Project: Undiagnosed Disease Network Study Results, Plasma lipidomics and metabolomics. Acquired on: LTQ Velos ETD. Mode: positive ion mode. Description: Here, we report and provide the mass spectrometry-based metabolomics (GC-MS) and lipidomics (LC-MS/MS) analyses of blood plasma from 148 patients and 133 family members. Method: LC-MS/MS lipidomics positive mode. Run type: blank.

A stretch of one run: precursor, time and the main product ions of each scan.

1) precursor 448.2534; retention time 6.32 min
#M/Z	INTENSITY
99.1360	22
113.0367	14
141.1763	18
157.0240	14
169.0663	31
318.2346	39
413.2240	33
429.3610	20
430.5061	65
431.3398	100

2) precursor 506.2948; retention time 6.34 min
#M/Z	INTENSITY
123.0774	21
157.1391	27
376.2365	30
443.4039	18
446.3593	16
448.3743	16
471.3480	50
487.4979	34
488.4039	100
489.2555	80

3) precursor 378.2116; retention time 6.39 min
#M/Z	INTENSITY
97.0171	27
99.0807	37
100.9981	28
113.0800	29
115.0203	38
141.1322	28
248.1923	25
360.2465	65
361.2760	50
378.2079	100

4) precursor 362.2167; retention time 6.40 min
#M/Z	INTENSITY
97.0796	14
99.0438	20
111.0661	10
113.1414	14
123.0320	9
157.0424	11
232.2339	9
327.1318	9
344.3355	32
345.1702	100

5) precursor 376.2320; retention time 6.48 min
#M/Z	INTENSITY
99.0536	38
113.1304	14
115.0688	11
123.1471	9
157.0717	62
169.0444	11
341.2284	39
357.2727	8
358.4325	37
359.1975	100

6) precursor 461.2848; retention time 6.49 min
#M/Z	INTENSITY
401.2000	17
403.2779	16
405.2664	16
415.3409	10
417.4591	9
425.2981	18
426.3644	9
442.4380	9
443.3495	100
444.3051	44

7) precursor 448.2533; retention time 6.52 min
#M/Z	INTENSITY
99.0287	23
115.0768	19
141.0784	19
157.0461	19
169.0676	26
318.1883	33
413.2937	25
429.3653	21
430.4940	54
431.2667	100

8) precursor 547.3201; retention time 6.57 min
#M/Z	INTENSITY
417.2391	20
459.4483	15
487.3614	15
489.3826	12
501.4498	12
511.5427	8
512.3182	13
528.6547	17
529.4926	100
530.4055	70

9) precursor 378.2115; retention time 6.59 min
#M/Z	INTENSITY
97.1118	30
99.0130	49
111.1158	32
113.0695	34
115.0958	34
123.0578	26
157.1077	28
248.0896	30
360.2747	100
361.2188	70

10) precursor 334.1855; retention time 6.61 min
#M/Z	INTENSITY
97.0860	36
101.0733	34
113.0396	20
149.1850	21
157.0707	22
169.0499	35
171.0359	28
299.0478	21
316.2244	76
317.2036	100

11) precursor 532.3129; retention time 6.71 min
#M/Z	INTENSITY
403.1347	23
445.3654	10
473.2306	30
475.2644	22
489.1305	12
497.4691	14
498.2487	14
515.3090	100
516.3524	34
524.7173	33

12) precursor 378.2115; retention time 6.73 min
#M/Z	INTENSITY
97.0644	41
99.0122	53
111.0702	37
113.1172	47
115.1511	64
123.0395	41
157.1241	47
248.0752	36
360.3838	100
361.2897	64

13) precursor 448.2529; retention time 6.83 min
#M/Z	INTENSITY
99.0409	20
115.0196	20
141.1034	26
169.0598	27
290.1352	23
318.2008	36
413.2793	27
429.3535	23
430.3761	67
431.2177	100

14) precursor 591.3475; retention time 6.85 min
#M/Z	INTENSITY
461.1970	31
503.2644	13
517.4614	10
529.4009	10
531.4656	25
533.4307	23
545.3943	10
547.3479	10
573.4050	100
574.3888	84

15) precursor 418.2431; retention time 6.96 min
#M/Z	INTENSITY
275.2070	9
331.2950	16
359.2112	13
361.3047	13
363.1754	66
375.2275	7
383.3032	9
384.2751	8
401.3271	100
402.2356	25

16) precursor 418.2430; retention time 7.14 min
#M/Z	INTENSITY
123.1231	8
275.1756	5
319.2618	7
359.2977	14
361.2165	8
363.1847	47
373.3210	10
383.4019	11
401.3217	100
402.3011	21

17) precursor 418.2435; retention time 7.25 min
#M/Z	INTENSITY
123.1452	7
319.2007	8
331.4117	16
359.2057	17
363.1961	47
373.3938	7
375.3569	8
383.4261	8
401.3560	100
402.2367	26

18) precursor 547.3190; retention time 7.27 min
#M/Z	INTENSITY
417.1881	22
459.2932	23
485.4293	14
487.2290	32
489.3022	16
511.3309	18
512.3484	13
528.6738	24
529.4035	100
530.3250	86

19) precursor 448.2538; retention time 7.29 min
#M/Z	INTENSITY
98.9741	23
141.1657	36
169.0663	22
289.0177	19
290.1374	29
318.1600	35
413.3439	21
429.4439	24
430.3406	62
431.2171	100

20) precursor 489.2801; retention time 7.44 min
#M/Z	INTENSITY
359.1535	13
401.3590	13
429.3749	21
431.3137	12
453.2676	13
454.3557	19
470.7088	17
471.4261	100
472.3150	50
480.8969	53

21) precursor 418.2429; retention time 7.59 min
#M/Z	INTENSITY
123.0496	8
331.3748	17
359.2235	20
361.2649	9
363.1547	31
373.2950	11
383.3561	9
400.3663	8
401.3354	100
402.2503	26

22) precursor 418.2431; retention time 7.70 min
#M/Z	INTENSITY
275.1244	9
331.3355	12
359.2043	16
361.2594	12
363.2369	25
373.3416	8
383.3527	11
384.2196	6
401.2749	100
402.3055	26

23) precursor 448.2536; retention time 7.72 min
#M/Z	INTENSITY
99.0779	22
141.1136	45
169.0734	28
289.2273	25
290.1480	45
318.1313	37
413.2076	26
429.3919	20
430.3760	48
431.2361	100

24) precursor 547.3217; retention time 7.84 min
#M/Z	INTENSITY
417.2872	18
459.3914	12
487.3325	16
489.3442	8
503.3629	8
511.3477	8
512.2664	8
528.5089	10
529.4583	100
530.3356	50

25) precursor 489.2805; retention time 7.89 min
#M/Z	INTENSITY
401.3256	13
429.3198	20
431.2612	11
443.4908	13
453.2994	10
454.2173	10
471.3827	100
472.3141	42
480.8462	43
481.4705	9

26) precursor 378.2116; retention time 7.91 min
#M/Z	INTENSITY
99.0297	65
111.0599	33
113.0582	35
115.0808	52
123.0970	38
157.1417	55
248.2119	62
318.2519	31
360.2468	100
361.1554	89

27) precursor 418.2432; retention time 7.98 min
#M/Z	INTENSITY
123.1387	8
275.2121	10
331.2881	10
359.0888	16
361.3180	11
363.1559	24
373.3513	9
383.3310	13
401.2848	100
402.2676	24

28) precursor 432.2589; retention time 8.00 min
#M/Z	INTENSITY
320.9622	10
323.0127	8
345.3525	8
373.2326	16
375.2047	12
387.4362	12
397.1914	11
415.2845	100
416.2325	71
424.7437	8

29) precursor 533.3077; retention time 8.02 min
#M/Z	INTENSITY
403.3578	23
445.3510	15
473.4625	27
475.1684	21
487.4369	12
497.3684	14
498.3205	10
515.3617	100
516.3359	34
524.9096	56

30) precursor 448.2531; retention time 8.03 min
#M/Z	INTENSITY
115.1075	22
141.0648	48
142.1024	21
169.1192	23
289.1795	31
290.1976	44
318.2924	35
413.2246	29
430.3122	57
431.2328	100

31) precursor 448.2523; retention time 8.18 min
#M/Z	INTENSITY
99.1265	22
141.0813	37
169.1657	21
289.2342	18
290.2456	38
318.2106	33
413.2133	22
429.4122	19
430.4032	45
431.2480	100

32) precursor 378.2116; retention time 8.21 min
#M/Z	INTENSITY
97.0925	26
99.1139	44
101.1008	26
113.0747	28
115.0626	39
141.1426	22
157.0360	46
248.1832	50
360.2997	100
361.1743	85

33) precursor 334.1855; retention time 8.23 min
#M/Z	INTENSITY
97.1331	24
101.1001	29
113.0638	18
115.1255	22
149.0642	19
157.1232	18
171.1038	33
299.2860	19
316.3658	61
317.2726	100

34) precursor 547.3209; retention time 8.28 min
#M/Z	INTENSITY
417.1693	26
459.2610	20
485.3069	14
487.3280	24
489.3167	17
511.3456	15
512.3517	17
528.6139	24
529.3795	100
530.2747	69

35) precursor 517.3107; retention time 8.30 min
#M/Z	INTENSITY
387.2300	16
429.3593	24
443.3134	16
457.2787	19
459.2430	18
473.2344	12
481.3964	14
482.2669	12
499.3866	100
500.4307	42

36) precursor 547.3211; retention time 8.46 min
#M/Z	INTENSITY
417.2886	24
447.3623	9
459.3854	13
487.4669	25
489.4191	21
511.5204	14
512.3679	14
528.7405	18
529.4651	100
530.3432	50

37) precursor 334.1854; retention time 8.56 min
#M/Z	INTENSITY
97.0798	23
99.0485	23
101.0401	23
109.0356	18
113.0978	17
169.1445	16
171.1625	27
299.1989	20
316.2429	70
317.1161	100

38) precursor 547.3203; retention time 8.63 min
#M/Z	INTENSITY
417.3525	23
459.3440	15
485.5582	12
487.3882	25
489.3143	23
511.3997	11
512.2956	14
528.5883	18
529.4855	100
530.4026	44

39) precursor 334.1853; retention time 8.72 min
#M/Z	INTENSITY
97.0416	30
99.0997	24
101.0723	24
109.1008	23
113.1501	21
123.1372	21
171.1203	25
299.2717	29
316.1877	85
317.1847	100

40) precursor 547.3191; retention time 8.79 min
#M/Z	INTENSITY
417.2653	23
459.2794	18
487.3135	18
489.2952	20
501.3976	10
511.3247	15
512.4067	10
528.7064	21
529.4470	100
530.3655	62

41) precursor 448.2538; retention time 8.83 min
#M/Z	INTENSITY
99.0323	21
115.1063	17
141.1074	35
169.1229	23
290.1273	25
318.2115	38
413.0420	39
429.3405	20
430.4127	61
431.1907	100

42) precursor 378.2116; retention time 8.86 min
#M/Z	INTENSITY
97.0533	23
99.1195	35
112.9808	21
115.1190	26
141.0167	20
157.1843	23
248.2289	29
360.3155	66
361.2444	47
378.2149	100

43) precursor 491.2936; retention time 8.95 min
#M/Z	INTENSITY
113.1004	13
123.0870	17
157.0596	15
362.2933	34
432.4019	25
457.3380	24
473.4149	22
474.4425	100
475.2970	71
483.6588	16

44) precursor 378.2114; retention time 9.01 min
#M/Z	INTENSITY
99.0188	71
101.1309	26
111.0604	38
113.1285	45
115.1001	65
123.1592	41
157.0901	47
248.1486	59
360.3229	100
361.2334	89

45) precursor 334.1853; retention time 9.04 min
#M/Z	INTENSITY
99.0556	23
101.0202	31
110.9231	19
113.1194	26
115.0823	23
169.1117	27
171.1109	29
299.1453	23
316.1579	95
317.1333	100

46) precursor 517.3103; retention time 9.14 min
#M/Z	INTENSITY
255.1643	16
385.2376	17
387.2481	29
443.1795	17
457.2528	37
459.3345	24
481.4286	14
482.3545	17
499.4483	100
500.3857	46

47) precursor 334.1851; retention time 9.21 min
#M/Z	INTENSITY
97.1252	25
99.0624	18
101.1011	31
109.0931	17
113.1103	19
157.1291	23
169.0413	21
171.0847	23
316.1843	54
317.1241	100

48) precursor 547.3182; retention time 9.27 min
#M/Z	INTENSITY
417.2538	23
459.3813	11
487.4554	21
489.4046	18
503.3463	12
512.2891	16
528.6986	26
529.4069	100
530.3501	63
538.7539	12

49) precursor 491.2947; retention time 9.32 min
#M/Z	INTENSITY
113.0653	14
157.1223	15
362.2291	39
415.0244	11
432.1916	31
457.3587	18
473.4237	33
474.3203	100
475.1933	65
483.4771	27

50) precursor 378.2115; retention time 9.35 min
#M/Z	INTENSITY
97.1331	25
99.0405	30
101.1388	32
113.0830	28
115.0921	34
157.1118	32
248.1826	39
343.2386	24
360.3626	100
361.2555	70

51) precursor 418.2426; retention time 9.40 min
#M/Z	INTENSITY
91.8744	11
95.0845	14
99.0433	14
123.0801	23
123.1168	19
264.9042	12
331.2991	11
360.8383	100
401.3121	17
410.8365	14

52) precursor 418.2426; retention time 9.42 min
#M/Z	INTENSITY
275.1375	11
331.4021	10
359.2646	20
361.2926	10
363.2909	20
373.3082	12
375.2011	8
383.3849	14
401.3446	100
402.2513	37

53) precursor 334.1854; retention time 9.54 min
#M/Z	INTENSITY
97.1336	25
99.1134	28
101.0381	42
112.9869	25
115.1368	26
123.0958	19
169.1362	21
171.0558	32
316.1575	68
317.1413	100

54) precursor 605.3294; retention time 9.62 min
#M/Z	INTENSITY
417.3297	16
475.3826	46
517.3323	15
531.3160	17
545.2607	51
547.2971	31
570.3973	16
586.7118	42
587.4714	100
588.4717	28

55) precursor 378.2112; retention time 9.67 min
#M/Z	INTENSITY
97.0777	38
99.0338	58
101.0873	38
113.1483	31
115.0626	44
123.0546	25
157.0480	50
248.1178	31
360.2065	100
361.1751	82

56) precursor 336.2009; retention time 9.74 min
#M/Z	INTENSITY
97.0670	12
123.0823	14
222.2696	10
248.2527	13
276.2235	15
278.3233	8
290.3054	11
301.1088	9
318.2321	100
319.1691	30

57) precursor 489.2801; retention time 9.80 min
#M/Z	INTENSITY
359.2370	17
401.2345	17
429.3410	16
431.3058	10
443.4361	9
453.3370	13
470.4294	12
471.4267	100
472.3329	53
480.8850	62

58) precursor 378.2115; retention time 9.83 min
#M/Z	INTENSITY
97.0925	26
99.1121	52
101.0661	25
111.1349	30
113.1044	26
115.1312	33
157.1177	44
248.0785	34
360.2582	100
361.2524	52

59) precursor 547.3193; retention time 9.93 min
#M/Z	INTENSITY
417.3875	22
459.4062	10
487.2483	26
489.3460	15
503.2645	9
511.4041	10
512.4461	12
528.6633	21
529.5043	100
530.3743	48

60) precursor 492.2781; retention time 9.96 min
#M/Z	INTENSITY
123.1223	20
157.1303	18
181.1362	11
362.3123	45
432.2555	24
456.9648	33
473.4398	27
474.3614	100
475.3002	74
483.2601	14

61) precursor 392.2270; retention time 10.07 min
#M/Z	INTENSITY
97.0648	60
99.0437	83
101.0599	32
111.0802	29
113.0595	57
115.0753	57
123.0805	25
149.0233	100
150.0260	43
374.2335	22

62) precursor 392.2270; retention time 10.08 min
#M/Z	INTENSITY
99.1044	22
113.1132	31
149.0605	27
150.0841	17
157.1643	22
280.2081	17
356.4016	20
357.2534	31
374.4294	78
375.2812	100

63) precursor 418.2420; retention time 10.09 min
#M/Z	INTENSITY
97.0644	18
99.0433	21
109.1010	25
113.0597	17
123.0806	32
139.0758	16
149.0239	24
360.8388	100
401.1521	15
401.2995	28

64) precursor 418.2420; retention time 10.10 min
#M/Z	INTENSITY
331.2963	12
359.2043	13
361.1854	11
363.2577	23
373.2946	9
377.3628	11
383.3565	10
384.3421	12
401.3331	100
402.2408	35

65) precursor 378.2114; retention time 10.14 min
#M/Z	INTENSITY
97.0940	37
99.0567	58
113.0819	28
115.1503	41
123.0832	33
141.1295	21
157.0760	34
248.1123	50
360.2509	100
361.2375	90

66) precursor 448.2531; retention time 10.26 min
#M/Z	INTENSITY
97.1303	17
99.0940	20
157.0821	15
169.1403	33
290.1934	20
318.2562	32
371.1833	16
413.1877	33
430.3549	44
431.2489	100

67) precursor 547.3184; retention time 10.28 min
#M/Z	INTENSITY
417.3853	28
459.3058	13
487.3290	32
489.2239	21
503.2552	8
512.4342	17
528.6835	32
529.4244	100
530.4200	62
538.8516	11

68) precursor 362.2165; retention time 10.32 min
#M/Z	INTENSITY
97.1205	14
99.1010	15
101.0203	10
113.0319	14
115.1370	11
123.1159	8
157.1341	10
327.1788	10
344.3447	35
345.1428	100

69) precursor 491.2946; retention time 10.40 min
#M/Z	INTENSITY
113.0427	15
123.0119	13
157.0550	15
362.2847	45
432.2685	17
434.2201	13
457.3240	26
473.3510	25
474.4030	100
475.3212	53

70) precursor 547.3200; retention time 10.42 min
#M/Z	INTENSITY
417.3525	26
459.2823	21
473.2466	17
487.2061	26
489.2564	18
503.4119	10
512.3708	10
528.6516	31
529.4167	100
530.2900	73

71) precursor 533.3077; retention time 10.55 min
#M/Z	INTENSITY
403.3190	20
445.1822	13
457.3214	12
473.2031	33
475.1332	28
487.4266	12
514.7013	24
515.4034	100
516.3084	46
524.8873	60

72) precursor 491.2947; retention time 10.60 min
#M/Z	INTENSITY
361.1288	12
403.4002	14
431.3951	28
433.4620	15
445.3228	11
447.2975	12
455.4206	14
472.7031	16
473.4219	100
474.3490	28

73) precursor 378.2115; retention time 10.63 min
#M/Z	INTENSITY
99.1200	49
101.0944	30
111.0496	34
113.0429	53
115.0278	44
123.1519	32
157.1266	41
248.2169	43
360.1555	100
361.2337	86

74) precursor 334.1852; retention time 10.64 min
#M/Z	INTENSITY
97.0573	33
99.1340	21
113.1488	28
115.0161	26
169.0461	22
171.1022	28
215.1670	17
299.2656	15
316.2450	58
317.1545	100

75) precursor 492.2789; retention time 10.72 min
#M/Z	INTENSITY
123.0778	15
157.1312	21
362.1620	48
432.3478	32
457.2367	23
473.4702	22
474.4269	100
475.3000	55
483.2717	16
483.9313	14

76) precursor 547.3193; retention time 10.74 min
#M/Z	INTENSITY
417.2362	34
459.4178	21
487.3456	24
489.2386	21
503.4429	19
511.3025	17
512.3234	11
528.7913	20
529.5099	100
530.4163	69

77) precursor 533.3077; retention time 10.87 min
#M/Z	INTENSITY
403.1958	23
445.4086	22
473.1717	35
475.3539	36
489.3255	19
497.3310	20
498.3115	16
515.4791	100
516.4594	49
524.9511	99

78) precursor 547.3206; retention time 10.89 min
#M/Z	INTENSITY
417.2681	21
459.3849	12
487.3302	22
489.3075	18
503.1219	15
511.5588	11
528.7101	20
529.4635	100
530.3765	63
538.6974	13

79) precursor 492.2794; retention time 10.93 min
#M/Z	INTENSITY
111.0863	13
123.1505	18
157.0576	22
362.2579	29
432.3776	44
434.3038	12
457.3213	25
474.4404	100
475.3661	70
483.8113	29

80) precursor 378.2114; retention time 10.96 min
#M/Z	INTENSITY
97.0973	28
99.0186	77
101.0959	33
113.1173	47
123.1619	39
157.1609	39
248.2585	49
343.2534	39
360.3302	89
361.1835	100

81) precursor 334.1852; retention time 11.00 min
#M/Z	INTENSITY
97.0808	34
99.0972	32
101.1285	38
113.1185	23
115.1017	31
149.1815	27
169.0999	54
171.0411	40
316.2577	77
317.1641	100

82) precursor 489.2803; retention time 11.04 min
#M/Z	INTENSITY
377.1824	17
401.2064	15
415.2668	12
429.2887	28
431.2462	18
454.2500	11
470.5295	13
471.3345	100
472.3077	81
480.8067	75

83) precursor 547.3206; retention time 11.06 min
#M/Z	INTENSITY
417.2623	19
459.3403	8
487.4283	14
488.7119	9
489.3681	17
501.3952	10
511.3514	11
512.2881	10
529.2525	100
530.2827	71

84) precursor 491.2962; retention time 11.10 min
#M/Z	INTENSITY
123.1584	17
156.9631	15
362.1851	25
404.2241	12
432.3432	24
457.2891	23
473.4362	34
474.4128	100
475.3233	52
483.7014	17

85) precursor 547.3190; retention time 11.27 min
#M/Z	INTENSITY
417.2728	30
459.4114	13
487.3311	20
489.4955	12
503.2637	13
511.2734	9
512.3295	17
528.6965	15
529.5126	100
530.4066	43

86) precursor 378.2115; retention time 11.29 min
#M/Z	INTENSITY
97.0703	28
99.0337	34
111.0963	29
113.0773	29
115.1078	36
123.1207	29
157.0327	41
248.1590	39
360.2903	90
361.1623	100

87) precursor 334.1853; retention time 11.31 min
#M/Z	INTENSITY
101.1266	26
113.0371	24
115.0641	27
123.1561	30
169.1554	26
171.1613	28
215.2235	22
299.1975	21
316.2664	83
317.1779	100

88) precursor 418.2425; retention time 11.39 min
#M/Z	INTENSITY
109.1003	9
123.0804	10
123.1161	7
195.1234	5
247.7374	4
271.9942	5
330.9503	5
360.8385	100
401.2533	5
401.3078	10

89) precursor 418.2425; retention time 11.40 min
#M/Z	INTENSITY
195.1303	12
275.1706	17
331.2891	12
359.1610	20
361.1102	14
363.1978	19
383.1992	12
400.6970	12
401.3195	100
402.3188	37

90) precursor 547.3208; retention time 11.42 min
#M/Z	INTENSITY
415.2245	9
417.2495	24
447.3829	9
459.2940	11
487.2581	29
489.3088	23
512.4067	12
528.5368	15
529.4543	100
530.3979	51

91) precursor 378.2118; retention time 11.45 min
#M/Z	INTENSITY
97.0875	39
99.0989	68
101.1187	35
113.0760	48
115.0368	49
123.0794	35
157.1060	53
248.2066	64
360.3100	98
361.1430	100

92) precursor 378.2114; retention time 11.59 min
#M/Z	INTENSITY
99.1112	66
101.1222	33
111.0738	30
113.1014	41
115.1348	53
123.1158	35
157.1206	50
248.0580	52
360.2706	83
361.1328	100

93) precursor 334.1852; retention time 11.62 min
#M/Z	INTENSITY
97.0575	32
101.1388	32
113.1367	22
167.0596	22
169.0854	28
171.1107	49
215.1975	22
299.0953	24
316.1899	72
317.1079	100

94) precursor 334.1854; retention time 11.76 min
#M/Z	INTENSITY
97.0414	21
99.1031	21
109.0954	19
113.1082	28
115.0559	22
149.1149	25
169.1821	21
171.0789	42
316.2298	79
317.1905	100

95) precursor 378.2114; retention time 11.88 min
#M/Z	INTENSITY
99.1121	55
101.0530	30
113.0500	48
115.0463	52
123.1118	31
141.1440	31
157.0283	39
318.0530	24
360.2962	85
361.1743	100

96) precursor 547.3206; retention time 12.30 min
#M/Z	INTENSITY
417.2568	18
459.2577	16
487.3480	18
489.3397	20
501.4679	10
511.2774	12
512.3607	11
528.5499	20
529.4180	100
530.3288	51

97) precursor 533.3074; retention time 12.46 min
#M/Z	INTENSITY
403.1760	10
445.1728	9
473.2513	21
475.0677	16
489.0723	8
498.3640	8
515.3882	43
516.2880	26
524.7451	33
533.3013	100

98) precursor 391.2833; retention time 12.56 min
#M/Z	INTENSITY
113.0696	46
149.0013	100
150.0052	57
167.0560	21
262.1362	19
279.1642	55
280.1456	98
357.2391	18
374.4011	50
375.1930	57

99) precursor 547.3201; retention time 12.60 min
#M/Z	INTENSITY
417.3108	37
459.1057	25
470.0096	12
487.2571	35
489.3295	28
511.2794	13
512.2553	16
528.7253	29
529.3969	100
530.2799	87

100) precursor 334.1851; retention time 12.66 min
#M/Z	INTENSITY
97.0200	39
123.1068	18
149.0246	22
157.1426	20
167.0540	21
169.1332	28
171.1242	34
299.2952	19
316.2160	81
317.1857	100
